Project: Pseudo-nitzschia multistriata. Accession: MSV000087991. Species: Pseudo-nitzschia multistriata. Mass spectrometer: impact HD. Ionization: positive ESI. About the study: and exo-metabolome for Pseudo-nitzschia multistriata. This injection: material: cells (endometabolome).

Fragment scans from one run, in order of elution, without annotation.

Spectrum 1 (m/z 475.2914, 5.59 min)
251.0265	92
252.0283	12
269.0350	2
307.0937	100
308.0970	18
325.1069	2
363.1613	71
364.1637	17
365.1647	2
419.2255	2
473.3329	3

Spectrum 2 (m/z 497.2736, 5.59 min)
123.0052	5
179.0771	2
181.0586	2
251.1044	2
307.1375	2
385.1447	3
437.1948	4
441.2112	31
442.2113	7
482.2396	2
494.5611	2
495.2429	3
495.5655	2
497.2736	100

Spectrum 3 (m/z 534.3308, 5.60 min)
167.0251	3
251.0263	27
252.0297	4
299.0448	11
300.0455	2
307.0935	64
308.0976	11
363.1606	100
364.1636	24
415.0293	3
419.2264	25
420.2300	6
475.2910	4
497.2762	12

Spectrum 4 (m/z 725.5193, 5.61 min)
184.0451	81
495.2603	27
496.2639	18
497.3040	12
551.3273	31
552.3291	17
607.3923	29
608.3942	14
663.4570	16
664.4623	8
685.4391	78
686.4399	32
687.4499	9
725.5205	100

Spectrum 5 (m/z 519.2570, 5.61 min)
135.0438	1
165.0610	1
184.0423	1
193.0597	1
195.0713	1
239.1023	1
251.0244	3
252.0270	1
307.0940	5
308.0985	1
363.1587	8
364.1639	3
517.3755	3
519.2569	100

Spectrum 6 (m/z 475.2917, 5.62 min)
147.0831	2
251.0258	100
252.0299	13
269.0383	3
307.0936	98
308.0972	17
325.1048	2
363.1600	67
364.1628	14
419.2248	5

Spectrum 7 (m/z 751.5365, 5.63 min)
184.0448	2
239.2148	1
278.1693	1
311.2433	1
313.2578	1
363.1612	1
495.2861	13
496.2908	4
497.3023	9
498.3076	3
567.4339	1
691.4357	1
749.4164	1
751.5358	100

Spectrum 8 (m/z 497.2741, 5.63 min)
124.9836	2
179.0364	2
195.0724	3
207.0765	2
209.0497	2
235.1090	3
237.0910	3
365.1692	2
385.1396	4
441.2108	36
442.2161	7
494.5613	3
495.2383	4
497.2741	100

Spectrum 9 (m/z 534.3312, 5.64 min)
251.0262	29
252.0286	3
299.0439	6
307.0934	62
308.0977	9
309.0990	2
363.1602	100
364.1643	20
365.1636	3
381.1686	2
419.2265	23
420.2299	6
475.2899	4
497.2749	6

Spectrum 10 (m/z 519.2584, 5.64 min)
161.1004	2
184.0508	3
237.0863	2
251.0262	7
307.0949	12
308.0955	2
363.1608	15
364.1592	5
419.2267	4
438.1949	2
517.2522	3
517.3124	4
517.3676	9
519.2576	100

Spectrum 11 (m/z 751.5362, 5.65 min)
146.9493	1
184.0450	1
203.0268	1
237.1982	1
278.1744	1
311.2439	1
313.2575	1
473.3058	1
495.2877	15
496.2910	4
497.3041	9
498.3051	2
567.4370	1
751.5364	100

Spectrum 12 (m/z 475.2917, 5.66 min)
147.0835	5
251.0260	100
252.0295	19
269.0365	3
307.0937	98
308.0978	20
363.1600	81
364.1657	18
365.1646	3
419.2279	6
420.2426	2
473.3337	4
